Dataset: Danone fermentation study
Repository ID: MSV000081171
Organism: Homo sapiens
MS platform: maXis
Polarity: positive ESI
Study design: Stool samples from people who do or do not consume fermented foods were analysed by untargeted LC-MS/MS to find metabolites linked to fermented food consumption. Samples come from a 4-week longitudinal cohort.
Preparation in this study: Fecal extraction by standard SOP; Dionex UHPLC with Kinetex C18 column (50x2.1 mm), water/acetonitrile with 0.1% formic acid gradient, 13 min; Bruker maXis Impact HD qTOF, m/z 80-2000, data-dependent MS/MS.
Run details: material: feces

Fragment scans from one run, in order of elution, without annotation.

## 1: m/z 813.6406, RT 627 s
[
87.0446[2]
117.0933[2]
258.1541[2]
283.2605[6]
497.3273[2]
573.3475[2]
621.4587[2]
643.7393[2]
696.4553[2]
701.5068[8]
702.5134[2]
741.6501[2]
742.5396[3]
769.4505[3]
769.5086[2]
791.5309[2]
792.5043[2]
809.6078[3]
809.6783[3]
809.7841[2]
810.0833[2]
810.6304[2]
811.3071[2]
811.5147[2]
811.5878[5]
811.7090[5]
812.0544[9]
813.6418[100]
]

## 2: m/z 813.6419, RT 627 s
[
99.0805[2]
143.1123[2]
233.1814[2]
276.8579[2]
283.2622[7]
284.2753[4]
626.9958[2]
687.1320[2]
692.4952[2]
701.5067[9]
702.4726[3]
702.5178[3]
742.5292[3]
743.5295[2]
763.0140[2]
769.5001[3]
797.7332[2]
809.5261[2]
809.5864[2]
809.6853[5]
809.8807[2]
810.6161[2]
810.7090[2]
811.4855[2]
811.5422[4]
811.6094[8]
812.0514[6]
813.6417[100]
]

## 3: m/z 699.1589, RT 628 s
[
81.0296[30]
87.0451[82]
101.0944[29]
117.0906[62]
157.1241[25]
175.1346[67]
244.1685[38]
247.8286[26]
267.1837[37]
273.1844[47]
380.2480[40]
387.2312[25]
409.2706[42]
417.2444[28]
447.2992[44]
467.3063[28]
496.3344[46]
505.3404[40]
559.5157[45]
563.3752[27]
612.9098[35]
621.4201[43]
679.4635[24]
696.1349[76]
696.4730[88]
696.5260[45]
696.8000[100]
697.1285[39]
]

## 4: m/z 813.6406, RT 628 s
[
87.0462[2]
101.0955[3]
145.0824[2]
233.1725[2]
283.2666[7]
284.2657[3]
417.2370[4]
448.9651[2]
677.7237[2]
680.5170[3]
701.5146[18]
702.5135[6]
703.5144[2]
742.5306[2]
769.4116[2]
769.4916[7]
770.4930[4]
792.5396[2]
798.0307[2]
809.6815[3]
810.3617[2]
810.5193[3]
810.6014[2]
811.3143[2]
811.6210[6]
811.8076[4]
811.8545[2]
813.6425[100]
]

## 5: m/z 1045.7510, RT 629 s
[
81.0296[9]
87.0460[59]
99.0798[23]
118.0912[9]
145.0944[11]
175.1320[9]
176.1378[11]
233.1802[14]
415.1591[8]
447.2942[14]
505.3405[9]
621.3555[9]
679.4611[17]
737.5062[18]
795.5459[11]
853.5866[21]
911.6210[14]
912.6248[11]
969.6314[11]
1023.6920[23]
1024.1810[16]
1024.7148[17]
1027.6995[11]
1041.7397[9]
1042.2756[12]
1042.7358[11]
1044.2351[75]
1045.7421[100]
]

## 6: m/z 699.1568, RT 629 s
[
87.0433[68]
99.0827[30]
115.0736[38]
117.0915[61]
175.1327[54]
233.1781[29]
244.1653[34]
255.1548[39]
302.2089[39]
325.2203[33]
331.2170[31]
389.2503[66]
417.2378[58]
438.2939[41]
438.7890[42]
447.2935[88]
467.3109[36]
496.3369[34]
496.8287[30]
505.3331[56]
525.3517[37]
554.3754[33]
563.3752[83]
621.4222[38]
679.4573[51]
696.1346[100]
696.4698[78]
696.8004[57]
]

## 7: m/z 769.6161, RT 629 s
[
117.0917[4]
268.9457[2]
280.1718[3]
283.2626[3]
340.2703[2]
351.2394[2]
389.2512[2]
487.3062[2]
487.3380[2]
701.5047[14]
702.5104[8]
703.5218[5]
706.4926[6]
727.5342[3]
753.6636[2]
763.9097[4]
765.5834[3]
765.6646[4]
766.0127[4]
766.6137[3]
766.6622[7]
767.1689[3]
767.4348[3]
767.5159[4]
767.6088[14]
767.8660[2]
768.0165[6]
769.6213[100]
]

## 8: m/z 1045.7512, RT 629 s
[
81.0326[12]
87.0449[38]
99.0802[8]
101.0953[11]
117.0924[10]
157.1204[10]
175.1330[10]
233.1730[10]
331.2027[9]
447.2971[13]
505.3366[11]
563.3726[19]
621.4236[14]
701.5009[8]
737.5082[20]
795.5690[9]
853.5827[18]
911.6440[9]
970.6712[10]
1023.6945[18]
1024.2079[20]
1041.6971[10]
1042.2515[13]
1042.7515[8]
1043.2699[9]
1043.7802[12]
1044.2225[48]
1045.7516[100]
]

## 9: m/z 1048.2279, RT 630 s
[
87.0443[6]
117.0920[1]
157.1215[2]
175.1315[2]
389.2520[2]
389.2751[1]
429.2863[1]
621.4210[2]
679.4601[4]
737.5027[2]
738.5085[2]
739.5126[1]
795.5576[2]
853.5834[2]
911.6252[2]
912.6188[1]
969.6807[2]
1023.6913[1]
1024.2008[2]
1044.2256[9]
1044.6078[1]
1044.7170[6]
1045.2422[12]
1045.7500[11]
1046.1528[2]
1046.2520[8]
1046.7004[39]
1048.2271[100]
]

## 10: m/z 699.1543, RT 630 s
[
81.0311[68]
87.0446[68]
99.0783[64]
117.0903[72]
175.1325[70]
186.1245[44]
233.1726[51]
247.8308[51]
273.1870[51]
305.8716[44]
325.2202[54]
389.2534[46]
409.2635[64]
409.7728[45]
438.2879[95]
447.2925[91]
467.3059[59]
496.3347[43]
505.3322[100]
525.3532[57]
554.3683[60]
563.3747[56]
621.4117[40]
641.4342[40]
679.4548[52]
696.1339[65]
696.4819[60]
696.8111[42]
]

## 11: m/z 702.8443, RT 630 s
[
87.0442[38]
117.0924[81]
215.1480[43]
233.1746[39]
247.8305[42]
267.1770[33]
331.2109[39]
365.1353[100]
389.2512[69]
409.2710[76]
429.2882[32]
438.2877[67]
447.2958[47]
448.2958[34]
467.3053[42]
496.3315[50]
496.8320[41]
505.3340[36]
525.3486[33]
554.3744[37]
563.3751[84]
621.4153[82]
622.4170[32]
679.4567[63]
680.4651[42]
699.4717[51]
]

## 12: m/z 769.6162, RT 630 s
[
101.0688[4]
240.8027[3]
274.1378[2]
283.2699[5]
284.2630[3]
417.2309[2]
430.9205[3]
485.3239[2]
593.3647[2]
701.5076[6]
702.5083[4]
703.5183[3]
706.1411[4]
706.6061[3]
707.5331[3]
729.5038[4]
765.5245[4]
766.4960[3]
766.5530[4]
766.6267[3]
766.6890[2]
766.7525[3]
767.4982[3]
767.5925[6]
767.6433[5]
767.9338[2]
767.9896[4]
769.6172[100]
]

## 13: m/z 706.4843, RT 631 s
[
81.0308[2]
87.0436[2]
99.0793[2]
117.0905[2]
175.1311[2]
215.1433[1]
233.1725[2]
244.1653[2]
247.8296[2]
305.8735[3]
325.2208[2]
365.1347[8]
366.1389[2]
409.2723[2]
438.2893[1]
447.2931[2]
467.3089[3]
496.3314[2]
505.3302[2]
563.3762[1]
621.4137[2]
679.4609[1]
698.8281[2]
699.4895[1]
704.1606[1]
704.4955[7]
704.8347[7]
706.4846[100]
]

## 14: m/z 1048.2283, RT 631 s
[
87.0450[3]
101.0949[1]
117.0905[2]
233.1728[1]
447.3013[1]
505.3401[1]
563.3793[2]
621.4150[1]
622.4218[1]
679.4608[2]
737.4999[1]
738.5038[2]
795.5547[1]
796.5320[1]
853.5907[1]
912.6314[2]
969.6639[2]
1023.6877[1]
1024.7255[1]
1027.7018[1]
1044.2341[3]
1044.7273[4]
1045.2489[7]
1045.4187[1]
1045.7517[10]
1046.2469[6]
1046.7073[21]
1048.2262[100]
]

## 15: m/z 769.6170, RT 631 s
[
81.0311[2]
283.2588[2]
284.2706[3]
292.2576[2]
397.2688[2]
407.2747[2]
438.7846[2]
455.3325[2]
467.3073[2]
701.5166[4]
701.5982[3]
702.4827[2]
703.5005[2]
706.1553[3]
706.8451[3]
717.4552[2]
763.4112[2]
765.5889[5]
766.6124[2]
766.6437[3]
766.6862[2]
767.2440[2]
767.4582[2]
767.5444[4]
767.6091[2]
767.6502[2]
767.7816[2]
769.6155[100]
]

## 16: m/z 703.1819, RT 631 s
[
81.0309[58]
87.0439[64]
99.0818[39]
117.0903[73]
175.1325[60]
186.1231[58]
215.1428[50]
247.8271[38]
267.1783[35]
305.8750[66]
306.2009[35]
313.2024[35]
325.2165[50]
365.1367[100]
389.2531[68]
409.2683[46]
438.2869[88]
447.2915[75]
467.3102[74]
496.3306[42]
505.3338[69]
554.3811[42]
563.3767[81]
621.4293[70]
679.4595[89]
680.4632[37]
698.8222[40]
701.5170[47]
]

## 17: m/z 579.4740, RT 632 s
[
81.0297[3]
87.0466[3]
88.0499[4]
123.0332[3]
189.1668[3]
214.1556[3]
283.9323[3]
287.0054[4]
295.2016[29]
296.1698[3]
298.2176[3]
298.2946[3]
319.1837[3]
344.1884[3]
405.9793[3]
439.2063[3]
440.9370[3]
445.2351[4]
468.9674[3]
479.2705[3]
481.4312[3]
514.6674[3]
537.5461[3]
576.4474[5]
577.3661[5]
577.4203[6]
577.4976[4]
579.4742[100]
]

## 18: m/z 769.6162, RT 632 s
[
87.0440[2]
175.1273[1]
189.0708[3]
226.9570[1]
229.1398[1]
283.2654[6]
287.1909[1]
300.1430[1]
319.2301[1]
337.1099[2]
701.5085[2]
706.1414[2]
706.4860[3]
706.6045[2]
711.1456[2]
765.5905[3]
765.6546[4]
766.4911[2]
766.5483[1]
766.6104[3]
766.6597[1]
767.0121[2]
767.5060[1]
767.6044[7]
767.7186[2]
767.7657[2]
768.0209[2]
769.6142[100]
]

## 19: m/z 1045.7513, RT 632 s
[
87.0430[15]
99.0795[13]
101.0944[10]
115.0753[10]
117.0901[11]
186.1168[14]
313.1949[8]
447.2982[15]
505.3300[12]
561.3672[8]
621.4258[11]
679.4529[16]
706.8196[8]
737.5087[20]
738.5104[8]
795.5334[17]
796.5445[11]
797.5434[8]
853.5798[17]
854.5881[11]
911.6426[12]
969.6823[12]
1023.6944[10]
1024.2073[8]
1027.7076[12]
1042.7820[12]
1044.2233[17]
1045.7538[100]
]

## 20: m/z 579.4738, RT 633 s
[
87.0468[10]
164.9203[4]
167.0837[5]
172.0687[4]
173.0751[5]
175.0302[4]
204.9979[4]
252.0111[4]
262.1163[7]
267.1481[8]
284.2601[5]
295.2035[20]
296.2017[5]
301.1974[5]
338.1074[5]
343.2076[5]
440.3022[5]
445.2300[4]
508.9852[4]
512.9860[5]
517.9602[4]
532.8354[4]
537.3105[5]
576.5249[6]
577.2568[4]
577.4726[8]
577.5391[6]
579.4736[100]
]

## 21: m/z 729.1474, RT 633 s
[
87.0427[6]
101.0701[8]
301.9233[6]
337.1080[6]
554.3618[6]
685.4346[76]
686.4422[38]
687.4346[5]
689.4453[5]
705.4711[12]
705.8348[6]
706.1517[85]
706.4822[100]
706.7042[8]
706.8265[56]
707.1583[20]
707.4902[18]
707.8392[6]
725.1599[6]
725.4938[34]
725.5905[94]
725.8244[13]
726.1634[8]
726.4030[9]
726.4731[17]
726.5877[66]
727.4833[34]
727.5830[23]
]

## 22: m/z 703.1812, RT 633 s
[
99.0805[55]
117.0910[51]
157.1225[46]
175.1323[40]
186.1236[49]
215.1457[45]
233.1719[39]
247.8263[40]
267.1774[52]
325.2251[47]
363.9142[41]
365.1370[94]
371.2394[48]
380.2451[43]
389.2516[59]
409.2649[61]
438.2905[84]
438.7926[44]
447.2902[91]
467.3113[60]
496.3281[61]
505.3343[79]
525.3559[41]
525.8549[46]
563.3799[48]
621.4171[72]
679.4599[100]
699.4788[56]
]

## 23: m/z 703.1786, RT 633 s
[
99.0805[61]
101.0968[59]
117.0905[84]
157.1210[44]
175.1322[66]
186.1257[52]
215.1434[60]
233.1755[55]
247.8289[62]
267.1782[58]
273.1879[45]
286.8559[57]
302.2079[48]
325.2173[49]
363.9127[60]
365.1345[93]
389.2511[59]
409.2700[54]
438.2889[61]
447.2932[69]
467.3116[60]
496.3248[70]
505.3350[48]
563.3740[59]
621.4175[71]
679.4566[100]
699.1582[52]
699.4817[55]
]

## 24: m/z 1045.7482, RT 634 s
[
81.0301[6]
87.0435[13]
99.0788[9]
115.0736[7]
117.0882[14]
175.1363[7]
331.2061[7]
389.2619[9]
390.2557[8]
447.2934[5]
505.3338[14]
563.3734[10]
619.3940[6]
621.4220[13]
679.4611[19]
737.5181[12]
738.5095[8]
795.5439[18]
796.5647[6]
853.5730[12]
854.5812[10]
911.6230[6]
969.6494[8]
1042.7869[7]
1043.2786[10]
1043.7842[8]
1044.2241[10]
1045.7461[100]
]

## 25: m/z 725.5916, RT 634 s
[
87.0450[5]
258.1642[5]
284.2621[4]
285.2739[4]
337.0995[3]
634.2066[4]
685.3643[4]
685.4344[42]
686.4465[18]
687.4368[4]
704.9861[4]
705.8168[4]
706.1465[50]
706.4846[42]
706.5769[4]
706.8169[32]
707.1595[15]
707.4866[8]
721.6112[4]
722.1537[3]
722.5176[7]
722.6049[4]
723.1612[4]
723.4882[7]
723.5857[10]
723.8362[7]
724.0294[4]
725.5912[100]
]

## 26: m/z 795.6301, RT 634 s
[
78.0820[3]
99.0768[3]
101.0702[4]
175.1255[4]
215.1554[4]
293.1970[4]
309.2794[8]
310.2821[6]
409.7690[3]
485.2938[5]
487.3209[3]
488.3215[4]
524.3375[4]
525.3469[3]
559.5190[5]
706.1506[6]
706.8139[3]
744.8091[3]
747.4920[6]
749.1362[3]
791.5501[4]
791.6706[5]
792.0182[5]
792.0843[3]
793.4942[42]
793.5616[7]
793.6355[8]
795.6329[100]
]

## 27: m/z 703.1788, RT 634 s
[
81.0311[55]
99.0802[84]
101.0938[46]
117.0908[72]
157.1199[48]
175.1331[74]
186.1221[58]
233.1743[65]
244.1668[53]
247.8312[59]
267.1775[80]
273.1866[46]
305.8706[67]
325.2221[49]
363.9146[51]
365.1367[100]
389.2510[71]
409.2641[57]
438.2879[79]
447.2961[64]
467.3081[69]
496.3281[54]
505.3342[60]
554.3701[48]
563.3762[50]
621.4142[77]
679.4603[91]
699.1556[44]
]

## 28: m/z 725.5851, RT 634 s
[
87.0433[5]
101.0729[5]
305.8602[3]
401.2258[5]
417.2462[5]
546.0154[3]
598.9028[3]
685.4338[39]
686.4438[19]
687.4551[5]
705.7307[3]
705.8055[4]
706.1519[38]
706.3885[4]
706.4841[46]
706.8192[32]
707.1548[8]
707.4825[5]
722.5296[3]
722.5778[3]
722.6204[4]
723.0073[3]
723.1611[5]
723.5085[11]
723.5748[11]
723.8640[4]
723.9931[3]
725.5868[100]
]

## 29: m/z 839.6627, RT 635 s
[
309.2733[4]
310.2828[7]
337.1011[3]
365.1367[4]
377.8972[2]
387.2607[4]
524.9747[3]
553.3497[4]
625.4922[2]
667.5150[5]
682.5942[4]
682.6609[3]
701.8019[2]
703.5236[8]
756.4831[3]
783.5102[2]
820.5471[4]
822.2234[3]
826.1667[2]
835.5709[6]
835.6469[4]
835.7079[3]
836.0701[5]
836.5451[6]
836.6035[3]
836.8882[3]
837.6555[7]
839.6584[100]
]

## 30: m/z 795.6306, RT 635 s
[
113.1366[3]
117.0948[5]
136.0220[3]
215.1440[4]
226.9576[3]
309.2898[5]
310.2875[4]
337.1068[4]
427.2634[3]
485.2825[5]
487.3051[3]
496.3253[3]
551.8548[3]
600.3720[3]
674.2810[3]
706.4837[5]
711.1442[3]
747.4834[4]
748.4862[3]
791.5316[3]
792.5223[3]
792.6047[3]
792.6558[3]
792.8485[3]
793.2050[3]
793.4936[48]
793.5917[4]
795.6323[100]
]

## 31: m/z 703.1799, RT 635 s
[
87.0432[42]
99.0807[48]
117.0905[54]
157.1213[36]
175.1337[54]
247.8280[44]
273.1870[43]
286.8565[36]
305.8743[61]
325.2216[60]
331.2099[38]
365.1349[100]
380.2449[40]
389.2534[59]
409.2690[65]
409.7693[39]
438.2889[70]
447.2931[94]
467.3139[58]
467.8092[45]
496.3244[64]
505.3349[96]
525.3505[45]
525.8525[36]
563.3754[94]
621.4180[64]
679.4603[100]
699.4790[37]
]

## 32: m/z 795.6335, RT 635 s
[
186.1263[3]
206.1469[3]
226.9516[11]
284.8065[4]
310.2796[7]
361.2465[3]
435.3670[3]
485.2881[6]
506.3469[3]
525.3407[3]
697.0154[3]
706.1415[6]
737.5025[4]
747.4878[6]
748.4863[3]
749.4815[4]
758.0258[3]
791.5654[4]
791.6683[3]
792.0242[4]
792.5195[4]
792.6306[4]
792.6690[6]
793.0394[3]
793.4910[35]
793.5865[12]
793.6570[9]
795.6307[100]
]

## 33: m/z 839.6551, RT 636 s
[
87.0439[7]
254.1944[4]
289.1049[2]
291.8368[2]
306.8720[2]
309.2845[5]
419.2672[2]
448.2890[2]
482.8284[2]
562.0205[2]
583.4288[3]
645.0596[2]
665.6151[2]
669.5267[2]
703.5259[3]
704.5399[3]
706.7994[2]
762.5047[2]
821.8765[2]
835.7025[3]
836.4653[2]
836.5630[4]
836.6816[4]
837.0258[4]
837.4788[2]
837.5544[2]
837.6445[2]
839.6581[100]
]

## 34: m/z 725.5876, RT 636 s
[
87.0431[4]
200.1172[3]
284.2648[2]
338.1115[2]
402.2348[3]
415.2872[2]
588.5338[7]
589.5413[2]
685.4384[26]
686.4396[14]
704.4701[3]
706.1431[29]
706.4785[28]
706.8065[14]
707.1558[10]
707.4790[4]
721.6293[2]
722.4913[3]
722.7658[3]
723.1656[3]
723.5186[4]
723.5826[6]
723.8452[4]
725.5882[100]
]

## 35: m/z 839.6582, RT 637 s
[
135.1184[2]
262.2568[2]
280.2668[2]
298.2751[2]
309.2715[2]
310.2804[3]
419.2455[2]
495.3532[2]
646.9547[2]
664.5968[5]
682.6229[3]
685.5280[2]
703.5233[7]
704.5317[2]
706.4793[2]
706.8127[2]
767.2156[2]
797.5548[2]
835.5966[3]
835.6893[4]
836.0676[6]
836.5729[4]
836.7074[2]
836.7468[3]
836.8961[2]
837.0938[3]
837.6328[4]
839.6574[100]
]

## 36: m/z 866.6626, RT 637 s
[
264.1836[3]
271.8333[3]
284.2652[3]
337.1026[4]
442.2939[3]
501.3202[3]
581.4148[3]
650.1232[3]
709.0051[3]
709.6998[3]
806.2326[3]
821.5402[2]
839.9126[2]
861.9174[3]
862.0036[2]
862.2704[19]
862.5979[12]
862.6859[4]
862.9235[8]
863.2722[4]
863.5701[15]
863.6688[13]
864.1375[5]
864.5713[14]
864.6204[6]
864.6642[6]
865.0934[3]
866.6658[100]
]

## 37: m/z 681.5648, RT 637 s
[
337.1038[44]
338.1068[12]
365.1343[100]
366.1390[30]
678.4095[5]
679.5327[5]
681.5612[34]
]

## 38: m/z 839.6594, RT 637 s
[
87.0439[6]
157.1066[2]
223.0956[2]
262.2558[3]
309.2754[7]
310.2855[4]
365.1386[3]
664.6379[4]
668.5234[2]
703.5201[10]
704.5233[6]
706.8163[2]
716.4760[4]
736.7968[2]
780.1996[2]
792.0472[2]
811.7578[2]
820.5454[3]
821.5653[4]
834.9895[2]
835.5673[5]
835.6909[3]
836.6483[2]
836.7054[5]
837.0150[3]
837.5696[3]
837.6190[7]
839.6551[100]
]

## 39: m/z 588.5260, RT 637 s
[
95.0849[62]
99.0740[69]
137.1326[60]
143.1021[44]
159.1369[62]
273.0972[52]
277.1706[50]
280.2067[40]
302.8441[44]
309.3292[54]
373.1461[44]
455.9330[77]
525.1255[62]
530.4130[40]
530.4880[48]
546.9590[50]
565.8603[42]
567.3398[46]
585.3364[48]
585.3593[69]
585.4711[62]
585.5245[100]
585.9054[100]
586.3503[44]
586.4034[54]
586.4825[71]
]

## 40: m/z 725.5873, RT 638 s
[
87.0431[5]
88.0493[2]
117.0928[2]
175.1337[3]
200.1185[3]
203.1275[2]
229.1373[2]
233.1828[2]
287.1805[2]
588.5420[3]
589.5366[2]
621.4047[2]
685.4338[9]
686.4363[5]
706.1470[20]
706.4834[12]
706.8125[10]
707.1577[6]
721.9817[2]
722.4158[2]
722.5049[2]
723.1672[8]
723.4962[4]
723.5784[3]
723.8323[5]
725.5891[100]
]

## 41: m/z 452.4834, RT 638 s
[
115.9679[3]
118.0773[4]
166.0725[2]
179.9681[3]
182.9954[3]
205.1573[4]
228.1982[3]
256.2970[4]
259.0141[3]
282.3202[4]
285.3011[3]
307.2769[2]
312.3036[3]
393.2216[3]
411.1791[3]
413.0119[4]
428.1654[3]
449.2209[3]
449.4027[4]
450.3051[3]
450.3973[3]
452.4794[100]
]

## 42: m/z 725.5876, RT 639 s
[
81.0316[4]
87.0445[5]
215.1495[2]
283.2646[3]
284.2650[2]
387.2292[2]
408.2477[2]
467.3084[2]
469.3532[3]
584.3822[2]
588.5361[6]
685.4407[13]
686.4429[7]
704.9683[2]
706.1520[10]
706.4128[2]
706.4890[12]
706.8232[8]
707.1539[6]
722.4921[4]
723.1644[9]
723.4984[8]
723.5610[5]
723.6213[3]
723.8358[10]
724.0052[2]
725.5856[100]
]

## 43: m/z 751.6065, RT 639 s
[
99.0829[2]
309.2791[3]
310.2844[3]
311.2017[2]
364.9134[3]
365.1354[3]
403.2570[3]
465.3375[3]
615.5181[2]
703.5246[2]
706.1575[3]
706.8156[2]
724.8249[4]
725.1538[6]
748.5031[8]
748.5953[3]
748.9584[3]
749.1188[3]
749.5078[21]
749.5878[7]
749.7769[3]
749.8408[19]
751.6019[100]
]

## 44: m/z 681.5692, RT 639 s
[
337.1045[51]
338.1089[11]
365.0835[5]
365.1359[100]
366.1398[30]
678.4124[9]
681.5621[42]
]

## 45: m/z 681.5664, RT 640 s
[
337.1034[48]
338.1057[12]
365.1355[100]
366.1372[25]
678.4104[6]
679.4291[4]
679.5413[4]
681.5645[52]
]

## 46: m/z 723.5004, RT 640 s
[
87.0430[39]
229.1431[15]
283.2259[15]
283.2640[89]
284.2616[18]
467.3091[17]
685.4340[100]
686.4412[23]
706.1345[31]
706.4775[50]
720.4715[14]
720.6281[47]
720.8060[25]
721.4852[22]
721.5427[20]
721.6330[18]
721.8410[15]
723.5025[65]
]

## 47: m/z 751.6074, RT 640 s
[
167.1149[2]
195.0959[2]
309.2898[3]
337.1039[4]
359.1912[2]
389.2434[2]
465.3309[3]
532.3299[3]
677.1900[3]
705.0699[3]
706.1429[3]
725.1494[6]
725.4939[10]
726.1553[5]
726.5056[3]
739.0424[2]
747.4901[5]
748.1822[2]
748.5068[5]
748.5944[5]
748.6384[3]
748.8225[6]
749.0410[3]
749.5143[10]
749.5983[5]
749.6329[4]
749.8348[12]
751.6064[100]
]

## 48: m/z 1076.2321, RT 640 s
[
87.0422[6]
119.0956[3]
351.2178[3]
530.3539[3]
654.9151[2]
704.5071[3]
707.1447[4]
724.8470[3]
835.5750[3]
887.5949[3]
901.0102[3]
913.0941[3]
930.3622[3]
968.9800[2]
988.6226[2]
1047.7203[14]
1048.2240[11]
1048.7145[3]
1052.7146[5]
1053.2080[8]
1060.9462[3]
1070.1487[3]
1073.2437[11]
1073.7502[24]
1074.0668[2]
1074.2456[21]
1074.6877[7]
1076.2280[100]
]

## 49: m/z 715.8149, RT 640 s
[
87.0436[20]
99.0795[13]
117.0899[8]
222.1496[9]
244.1664[11]
276.8741[11]
283.1114[9]
283.2712[16]
337.1053[23]
383.2538[9]
403.2465[17]
408.2645[9]
409.2686[13]
411.2646[7]
429.2922[12]
458.3001[9]
496.3315[11]
500.0002[8]
554.3696[9]
615.4978[8]
712.1385[19]
712.4655[18]
712.5651[8]
713.5620[23]
713.7565[9]
714.1620[13]
715.8126[100]
]

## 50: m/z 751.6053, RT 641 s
[
157.1052[2]
263.2473[2]
309.2831[3]
310.2843[2]
337.1015[3]
447.2838[2]
532.3762[2]
665.1400[2]
702.5074[2]
706.1431[4]
706.4814[3]
721.7527[2]
725.1360[3]
725.4846[4]
725.8331[3]
726.1685[2]
747.6417[2]
748.1819[3]
748.5099[3]
748.6237[3]
749.0093[3]
749.5087[8]
749.5794[3]
749.6388[3]
749.8446[7]
749.9608[2]
750.0934[2]
751.6070[100]
]

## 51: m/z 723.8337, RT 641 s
[
81.0318[17]
87.0431[60]
99.0817[25]
203.1306[23]
235.1582[16]
247.8302[17]
283.2620[92]
284.2662[23]
291.2112[16]
313.1926[18]
409.2678[18]
417.2535[18]
445.2752[16]
685.4351[100]
686.4335[55]
706.1516[52]
706.4809[67]
706.8574[23]
720.4893[16]
720.6301[61]
721.5098[31]
721.5818[28]
721.6395[44]
723.8234[48]
]
